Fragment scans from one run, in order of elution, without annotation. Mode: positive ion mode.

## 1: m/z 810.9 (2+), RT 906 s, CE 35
m/z (Th)	I(rel)
308.3	4
439.3	2
456.2	2
538.4	2
666.1	15
667.0	3
667.8	2
671.7	2
680.1	61
681.1	13
714.5	2
722.6	12
723.5	4
727.4	4
728.2	3
736.7	100
737.6	18
788.2	13
789.0	6
792.8	4
793.5	7
994.6	4
1065.5	10
1066.5	4
1164.6	19
1165.7	10
1221.6	10
1222.7	7

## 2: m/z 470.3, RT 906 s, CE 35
m/z (Th)	I(rel)
147.1	2
218.2	6
235.2	100
236.3	7
461.6	1

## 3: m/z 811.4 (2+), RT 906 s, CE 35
m/z (Th)	I(rel)
308.2	3
439.3	2
666.1	14
667.0	4
679.8	28
680.4	24
681.2	11
722.6	16
723.7	4
727.5	5
728.5	3
736.6	100
737.5	27
780.3	2
788.2	13
789.2	4
792.8	5
793.7	6
794.6	3
994.6	4
1065.5	10
1066.6	4
1164.6	19
1165.6	11
1166.7	4
1221.6	6
1222.7	7
1223.6	2

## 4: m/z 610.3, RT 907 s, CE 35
m/z (Th)	I(rel)
174.2	2
195.0	16
224.2	2
236.3	9
348.2	3
365.2	13
366.3	5
368.2	9
369.2	2
380.4	3
395.4	4
397.3	99
398.3	24
399.4	3
413.3	2
434.3	3
436.2	13
437.3	3
448.3	100
449.3	26
450.4	4
560.3	2
577.4	24
578.3	9
579.4	2
591.1	4
592.3	4
593.3	2

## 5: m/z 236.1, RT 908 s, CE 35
m/z (Th)	I(rel)
72.1	7
86.2	4
89.2	9
98.1	2
114.1	7
115.1	7
122.1	2
147.0	17
148.1	1
176.2	9
218.2	100
219.2	15
220.3	2

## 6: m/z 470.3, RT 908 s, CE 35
m/z (Th)	I(rel)
147.1	2
218.2	6
235.2	100
236.2	8
461.8	1

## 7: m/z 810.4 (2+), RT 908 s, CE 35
m/z (Th)	I(rel)
308.3	3
439.3	2
665.9	9
666.6	11
671.2	2
680.1	52
681.0	13
722.5	11
723.1	5
727.7	6
728.9	3
736.7	100
737.5	18
788.2	21
789.1	3
792.7	3
793.7	8
994.5	4
995.5	2
1065.7	8
1066.6	4
1067.4	2
1164.6	20
1165.6	13
1166.7	4
1221.6	8
1222.7	6
1223.7	2

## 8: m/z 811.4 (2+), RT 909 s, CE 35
m/z (Th)	I(rel)
308.3	6
665.8	15
666.5	14
671.1	4
679.8	46
680.5	60
681.7	7
722.4	12
723.2	18
727.7	8
728.7	5
736.4	100
737.1	88
738.1	8
788.2	27
789.1	7
793.3	18
794.1	7
994.5	10
995.6	4
1065.6	13
1066.6	6
1164.6	31
1165.6	21
1166.6	8
1221.6	14
1222.6	9
1358.6	4

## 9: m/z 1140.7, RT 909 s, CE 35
m/z (Th)	I(rel)
879.6	2
880.5	2
914.7	4
916.5	1
978.3	1
1010.6	6
1011.6	3
1012.6	1
1037.8	3
1053.9	3
1054.8	3
1055.7	3
1081.6	100
1082.7	63
1083.7	21
1084.6	8
1111.8	2
1112.8	2
1121.7	46
1122.7	24
1123.6	13
1124.7	2

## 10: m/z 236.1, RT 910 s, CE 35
m/z (Th)	I(rel)
72.1	7
86.1	6
89.2	10
98.1	2
114.2	7
115.1	7
122.2	2
147.0	18
148.1	1
176.2	7
218.2	100
219.2	12
220.2	1

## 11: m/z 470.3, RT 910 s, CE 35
m/z (Th)	I(rel)
147.2	2
218.2	5
235.2	100
236.2	8
461.2	2
462.0	2

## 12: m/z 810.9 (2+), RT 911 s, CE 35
m/z (Th)	I(rel)
308.4	5
439.2	4
456.2	5
666.1	33
667.1	5
679.8	69
680.6	61
681.6	7
722.7	32
723.4	5
727.7	15
736.4	100
737.2	87
787.9	20
788.6	13
789.2	6
793.0	4
793.6	11
994.5	9
1065.5	15
1066.6	10
1136.6	3
1164.6	31
1165.6	19
1166.6	7
1221.5	13
1222.6	9
1223.5	3

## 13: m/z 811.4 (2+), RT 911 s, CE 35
m/z (Th)	I(rel)
308.3	4
456.4	3
658.2	3
665.8	15
666.6	19
671.1	4
680.1	92
681.1	25
722.5	19
723.5	7
727.7	8
728.6	3
736.4	100
737.1	88
738.2	7
788.1	23
789.1	7
793.0	9
793.7	6
994.5	7
995.6	4
1065.5	12
1066.6	7
1164.6	31
1165.6	17
1166.7	7
1221.7	14
1222.7	8

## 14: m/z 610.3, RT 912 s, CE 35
m/z (Th)	I(rel)
174.1	4
192.2	2
195.1	13
196.2	3
224.1	2
236.3	8
348.3	2
364.7	3
365.3	10
366.3	5
368.2	9
369.2	2
395.4	4
397.3	94
398.3	22
399.3	3
404.4	2
436.2	16
437.3	3
448.2	100
449.3	23
450.4	6
577.4	25
578.3	9
579.3	2
591.3	2
592.4	5
593.5	4

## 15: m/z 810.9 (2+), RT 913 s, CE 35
m/z (Th)	I(rel)
456.3	3
538.4	2
611.6	2
665.9	9
666.7	8
671.3	3
680.1	51
681.1	14
722.6	16
727.8	4
728.6	3
736.6	100
737.6	13
738.2	2
788.2	16
789.0	3
793.2	6
794.2	5
994.5	6
995.6	2
1065.5	8
1066.6	4
1067.7	2
1164.6	20
1165.7	12
1166.7	2
1221.7	9
1222.7	4

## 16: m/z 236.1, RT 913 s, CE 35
m/z (Th)	I(rel)
72.1	8
86.1	29
87.1	2
89.1	10
98.1	2
114.1	7
115.1	6
122.1	2
147.1	18
148.2	1
176.2	7
218.2	100
219.3	13
220.2	2

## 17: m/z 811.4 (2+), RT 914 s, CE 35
m/z (Th)	I(rel)
308.2	3
456.3	3
666.2	16
667.1	4
671.2	2
680.1	56
681.1	14
722.7	15
723.6	3
727.7	7
728.6	3
736.6	100
737.5	18
738.2	6
788.1	20
789.0	3
792.8	3
793.6	5
795.4	2
994.5	4
1065.5	8
1066.6	6
1164.6	20
1165.6	12
1166.7	6
1221.6	9
1222.6	7
1223.7	3

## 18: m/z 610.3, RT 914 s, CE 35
m/z (Th)	I(rel)
174.2	4
195.2	16
224.2	2
236.3	9
336.3	2
348.2	3
364.7	2
365.3	13
366.3	2
367.4	2
368.3	9
369.4	2
395.3	4
396.6	9
397.3	87
398.3	25
399.3	3
434.2	2
436.4	10
437.3	2
448.2	100
449.3	24
450.4	4
560.4	2
577.3	22
578.3	9
591.0	4
592.2	4

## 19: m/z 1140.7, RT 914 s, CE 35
m/z (Th)	I(rel)
556.3	1
783.8	2
832.0	1
880.3	1
897.5	3
898.4	1
912.7	1
964.5	2
1010.6	3
1011.7	3
1012.7	1
1053.6	2
1054.5	3
1055.8	2
1077.8	2
1080.0	2
1081.7	100
1082.6	52
1083.7	28
1084.8	13
1111.7	2
1112.7	4
1121.7	44
1122.7	22
1123.8	9
1124.7	2

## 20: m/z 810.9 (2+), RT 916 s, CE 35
m/z (Th)	I(rel)
456.3	5
538.5	3
665.9	20
666.6	13
679.8	57
680.6	58
681.5	6
722.6	22
723.7	4
727.7	8
728.7	4
736.4	90
737.1	100
738.1	8
780.4	4
788.1	23
789.1	8
793.0	10
793.7	9
994.6	9
1065.5	17
1066.6	9
1136.7	4
1164.5	33
1165.6	18
1166.7	6
1221.6	21
1222.6	9

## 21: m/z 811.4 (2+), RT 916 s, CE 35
m/z (Th)	I(rel)
308.2	3
421.3	2
456.4	3
538.4	2
666.1	19
667.1	3
679.8	28
680.5	32
681.5	4
722.7	13
723.7	4
727.8	5
728.6	2
736.6	100
737.6	20
787.9	10
788.7	8
793.4	6
794.2	5
994.6	3
995.5	3
1065.6	7
1066.6	4
1164.6	16
1165.6	14
1166.7	4
1221.5	7
1222.6	5

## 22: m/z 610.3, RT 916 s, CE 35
m/z (Th)	I(rel)
174.1	4
195.1	22
196.2	3
224.2	3
236.2	7
365.3	11
366.3	5
368.2	9
369.3	3
380.3	3
381.2	4
395.3	5
396.6	13
397.3	94
398.3	22
399.3	3
404.2	3
434.1	4
436.3	14
437.2	3
448.2	100
449.3	23
450.3	3
576.7	3
577.4	19
578.3	7
591.6	3
592.4	3

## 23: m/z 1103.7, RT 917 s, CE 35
m/z (Th)	I(rel)
339.4	6
485.3	11
486.4	12
504.3	8
514.4	3
607.5	18
608.7	3
632.4	5
647.4	20
648.3	9
649.4	4
665.3	100
666.5	41
667.4	8
745.5	7
746.5	4
816.4	3
834.2	5
874.4	3
891.5	4
892.5	11
893.4	7
1043.5	41
1044.5	31
1045.4	8
1083.6	22
1084.6	19
1085.8	5

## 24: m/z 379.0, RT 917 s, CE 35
m/z (Th)	I(rel)
310.0	100
311.0	14
312.1	30

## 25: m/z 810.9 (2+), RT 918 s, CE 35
m/z (Th)	I(rel)
308.4	3
421.3	3
456.2	3
538.5	2
666.2	19
667.2	3
680.1	63
681.1	13
714.5	3
722.7	15
723.7	4
727.6	4
736.6	100
737.5	17
738.2	6
788.1	17
789.1	5
793.0	3
793.6	7
794.2	4
994.6	5
1065.6	9
1066.6	4
1164.5	22
1165.5	11
1166.7	4
1221.6	9
1222.7	4

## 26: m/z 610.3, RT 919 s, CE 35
m/z (Th)	I(rel)
174.2	3
195.2	19
224.2	2
236.2	8
348.3	3
365.2	14
366.3	4
368.3	11
369.3	2
381.3	2
395.3	4
397.2	100
398.3	24
399.4	3
404.2	2
434.3	3
436.2	11
437.2	2
448.3	95
449.3	24
450.2	5
560.4	2
577.3	23
578.3	9
579.5	2
591.2	3
592.3	4
593.4	4

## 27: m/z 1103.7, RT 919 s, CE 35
m/z (Th)	I(rel)
339.1	3
485.3	9
486.4	17
504.4	5
536.6	3
607.3	13
647.3	19
648.3	9
665.3	100
666.3	25
667.4	4
745.4	4
746.4	3
834.6	8
859.5	5
860.5	3
875.4	6
891.5	3
892.6	12
893.6	7
894.5	4
970.3	4
1043.5	39
1044.6	25
1045.7	5
1083.6	26
1084.6	14
1085.6	4

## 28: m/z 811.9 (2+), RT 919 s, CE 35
m/z (Th)	I(rel)
308.4	3
421.4	3
456.3	2
555.5	2
666.1	14
667.0	2
679.8	32
680.6	35
681.6	3
722.4	6
723.3	12
727.9	4
728.6	2
736.6	100
737.6	22
788.2	17
789.4	3
793.2	6
793.9	5
994.5	4
995.7	2
1065.5	7
1066.5	5
1164.6	21
1165.6	12
1166.7	4
1221.7	7
1222.6	5

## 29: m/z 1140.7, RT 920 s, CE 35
m/z (Th)	I(rel)
841.7	1
879.6	2
914.3	1
928.2	1
964.5	1
1010.6	3
1011.5	2
1053.8	3
1055.0	4
1055.8	1
1078.9	2
1081.6	100
1082.6	51
1083.6	27
1084.7	7
1111.8	2
1121.7	38
1122.7	24
1123.7	11
1124.9	4

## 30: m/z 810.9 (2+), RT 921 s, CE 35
m/z (Th)	I(rel)
308.3	3
439.3	2
538.4	3
666.1	18
667.2	3
680.1	63
681.0	12
722.8	16
723.6	2
727.4	3
728.1	6
736.6	100
737.6	20
738.5	2
780.1	2
788.2	15
789.1	6
793.2	8
794.1	2
994.5	5
995.5	3
1065.5	9
1066.6	6
1164.5	19
1165.6	11
1166.7	3
1221.6	10
1222.7	5

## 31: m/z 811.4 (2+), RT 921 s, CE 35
m/z (Th)	I(rel)
308.2	3
665.9	8
666.6	12
671.0	2
679.8	30
680.6	44
722.8	15
723.7	4
727.6	7
736.7	100
737.6	21
764.4	2
780.4	2
788.1	18
789.1	4
792.9	5
793.7	12
794.5	3
994.5	4
1065.5	7
1066.5	6
1136.5	2
1164.6	27
1165.6	13
1166.6	6
1221.7	8
1222.6	5
1223.6	3

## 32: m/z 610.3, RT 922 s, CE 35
m/z (Th)	I(rel)
174.1	4
195.1	14
196.1	2
224.2	4
236.2	9
337.2	2
348.4	3
365.2	10
366.3	5
368.4	11
369.3	3
395.4	3
396.5	7
397.3	99
398.3	29
399.4	5
404.4	2
434.4	3
436.2	15
437.4	3
448.3	100
449.3	26
450.4	4
577.4	28
578.4	10
579.4	3
592.4	4
593.3	2

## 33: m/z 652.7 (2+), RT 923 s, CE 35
m/z (Th)	I(rel)
293.2	30
335.6	39
344.8	48
391.2	9
416.6	44
425.8	17
497.8	32
498.5	11
507.0	16
548.8	17
561.9	13
562.6	100
563.4	83
571.9	12
598.0	10
599.6	11
607.2	11
635.7	18
670.2	32
688.3	16
824.4	11
832.2	98
833.2	22
850.1	17
851.4	15
994.2	93
995.3	32
996.3	11

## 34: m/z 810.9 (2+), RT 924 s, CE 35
m/z (Th)	I(rel)
308.3	3
665.9	12
666.7	10
671.3	2
680.1	59
680.9	7
681.6	6
722.7	17
723.7	3
727.7	5
728.5	2
736.6	100
737.6	21
787.9	10
788.5	10
789.5	2
792.8	3
793.6	7
994.5	3
1065.5	8
1066.6	6
1067.5	2
1164.6	19
1165.5	14
1166.7	3
1221.6	9
1222.6	6
1223.6	2

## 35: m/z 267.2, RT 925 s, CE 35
m/z (Th)	I(rel)
249.3	8
250.2	100
251.3	14

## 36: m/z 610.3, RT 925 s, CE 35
m/z (Th)	I(rel)
174.2	3
195.2	16
196.2	2
224.3	2
236.3	7
237.3	2
336.3	2
337.4	2
365.3	13
366.3	3
368.3	12
369.3	2
395.3	4
396.3	5
397.3	90
398.4	23
399.4	3
434.3	3
436.3	12
437.3	3
448.2	100
449.3	20
450.3	4
577.3	22
578.3	7
579.4	2
591.4	4
592.3	4

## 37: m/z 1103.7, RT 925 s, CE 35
m/z (Th)	I(rel)
339.1	7
391.3	4
485.3	9
486.5	14
487.4	4
504.4	4
536.3	3
607.4	8
608.4	2
632.4	4
633.6	2
647.3	17
648.4	8
665.4	100
666.4	34
667.4	7
745.6	6
834.4	7
892.2	15
893.3	6
970.6	2
1043.4	29
1044.5	29
1045.4	4
1046.2	7
1083.6	17
1084.6	12
1085.6	4

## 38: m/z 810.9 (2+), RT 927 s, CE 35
m/z (Th)	I(rel)
308.2	4
666.1	15
667.6	2
671.2	3
679.9	39
680.5	28
681.6	4
722.4	12
723.2	9
724.0	2
727.7	5
736.6	100
737.7	12
788.2	14
789.1	3
792.9	2
793.5	7
795.3	2
994.4	4
995.7	2
1065.7	8
1066.7	4
1164.6	15
1165.6	13
1166.6	3
1221.6	8
1222.7	6
1223.6	2

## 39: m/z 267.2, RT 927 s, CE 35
m/z (Th)	I(rel)
249.1	9
250.2	100
251.2	17

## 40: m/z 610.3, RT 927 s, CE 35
m/z (Th)	I(rel)
174.3	2
195.2	15
224.3	2
236.2	8
336.3	3
337.3	2
348.5	2
365.3	12
366.3	4
368.2	10
369.2	3
381.3	2
395.3	3
396.5	8
397.3	91
398.3	23
399.3	3
404.4	2
434.3	4
436.3	15
437.4	3
448.3	100
449.3	21
450.4	3
577.3	21
578.5	8
592.4	4
593.4	2

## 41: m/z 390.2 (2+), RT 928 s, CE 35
m/z (Th)	I(rel)
130.0	4
149.2	3
265.8	5
294.2	1
317.3	11
318.2	2
325.8	100
326.8	6
352.9	30
353.8	2
358.7	3
381.7	4
504.3	14
505.4	3
506.3	1
558.3	2
650.3	2

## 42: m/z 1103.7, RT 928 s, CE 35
m/z (Th)	I(rel)
339.4	6
485.3	12
486.3	10
504.3	5
536.4	4
599.4	4
607.3	13
632.3	7
633.5	3
647.3	18
648.4	13
665.3	100
666.4	50
667.5	8
745.3	6
778.4	3
834.4	6
859.4	5
891.5	4
892.3	13
893.4	9
1043.4	36
1044.6	22
1045.6	5
1083.7	20
1084.8	15
1086.0	5
1086.7	3

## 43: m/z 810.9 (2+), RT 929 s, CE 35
m/z (Th)	I(rel)
308.3	2
533.3	2
538.3	2
555.5	3
666.1	15
667.0	4
680.1	57
681.0	16
722.7	19
723.7	4
727.8	7
736.6	100
737.5	16
779.9	2
788.1	16
789.2	4
791.5	2
793.5	10
794.4	3
994.5	4
995.7	2
1065.5	9
1066.6	6
1164.6	18
1165.7	7
1166.6	3
1221.6	7
1222.6	6

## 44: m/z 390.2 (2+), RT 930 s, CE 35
m/z (Th)	I(rel)
130.1	4
149.1	2
213.1	1
265.6	3
266.4	1
317.1	8
317.9	3
324.9	2
325.9	100
326.7	9
352.9	30
353.8	4
358.9	3
371.1	1
381.8	7
504.3	16
505.3	5
506.2	1
558.3	2
650.5	3
651.5	1

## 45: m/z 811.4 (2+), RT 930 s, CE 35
m/z (Th)	I(rel)
308.2	3
456.3	3
665.9	9
666.7	6
667.6	2
680.1	50
680.9	7
681.5	6
722.3	7
723.1	11
727.8	7
728.6	2
736.6	100
737.6	22
788.2	19
789.1	4
793.5	7
794.4	3
994.4	6
995.4	3
1065.5	8
1066.5	5
1164.6	20
1165.7	9
1166.7	5
1221.6	8
1222.6	6
1223.9	3

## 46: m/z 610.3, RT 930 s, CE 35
m/z (Th)	I(rel)
174.2	3
195.2	16
224.2	4
236.2	9
303.1	5
336.3	3
348.4	2
365.2	13
366.4	3
368.2	11
369.3	3
380.4	2
395.4	3
396.4	4
397.3	89
398.4	23
399.2	2
413.4	2
434.2	2
436.3	14
437.2	3
448.2	100
449.3	21
450.2	4
577.3	23
578.3	6
592.2	3
593.2	3

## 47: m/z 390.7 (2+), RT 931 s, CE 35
m/z (Th)	I(rel)
130.0	4
149.1	14
167.0	3
265.8	4
279.1	3
294.5	1
317.2	8
317.9	3
324.8	1
325.9	100
326.9	8
352.7	22
353.4	13
358.9	3
371.1	1
372.2	1
381.2	2
381.9	5
504.3	12
505.3	4
506.3	2
558.3	1
650.4	2

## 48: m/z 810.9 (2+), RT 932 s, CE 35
m/z (Th)	I(rel)
308.3	3
456.3	2
538.3	3
657.1	2
666.3	15
680.1	57
681.1	12
722.6	14
723.5	4
727.4	3
728.0	4
736.6	100
737.6	19
788.0	9
788.7	12
792.8	4
793.4	3
794.2	4
994.4	5
995.5	3
1065.5	7
1066.5	7
1164.6	16
1165.6	10
1166.5	2
1221.6	7
1222.7	5
1223.8	2

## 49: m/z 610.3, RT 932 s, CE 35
m/z (Th)	I(rel)
192.2	2
195.1	15
224.3	3
236.3	8
303.2	7
336.4	2
365.3	14
366.3	4
368.2	11
380.2	2
381.4	2
395.3	3
397.2	100
398.3	24
399.3	3
404.4	2
434.3	3
436.2	11
437.2	4
448.3	93
449.3	24
450.3	4
577.3	19
578.3	8
579.3	3
591.4	3
592.4	4
593.3	3

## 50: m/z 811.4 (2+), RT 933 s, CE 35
m/z (Th)	I(rel)
456.3	2
538.3	2
666.1	17
667.0	5
671.2	2
680.1	54
681.1	13
722.4	9
723.0	6
723.6	5
727.7	7
736.7	100
737.6	19
788.1	20
788.8	7
793.4	6
794.1	6
994.5	5
995.5	4
1065.6	10
1066.6	5
1067.5	2
1164.6	18
1165.6	10
1166.7	6
1221.6	8
1222.6	6
1223.6	2

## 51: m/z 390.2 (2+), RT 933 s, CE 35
m/z (Th)	I(rel)
121.0	4
130.1	4
149.1	11
195.2	7
213.1	37
214.1	3
265.6	5
266.5	2
279.2	5
297.2	3
316.0	2
317.4	13
324.8	7
325.9	100
326.8	9
351.7	2
353.0	36
353.8	4
358.9	5
371.1	30
372.2	4
381.1	2
381.9	4
382.9	2
504.2	16
505.2	6
506.2	3
650.2	3

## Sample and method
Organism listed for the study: Solanum melongena
Acquired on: LTQ-FT (Thermo Fisher Scientific)
Sample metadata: organism: Solanum melongena; tissue: peel of fruit; cultivar: Senryounigou
Project: Comparison of metabolites among eggplant fruit tissues
Repository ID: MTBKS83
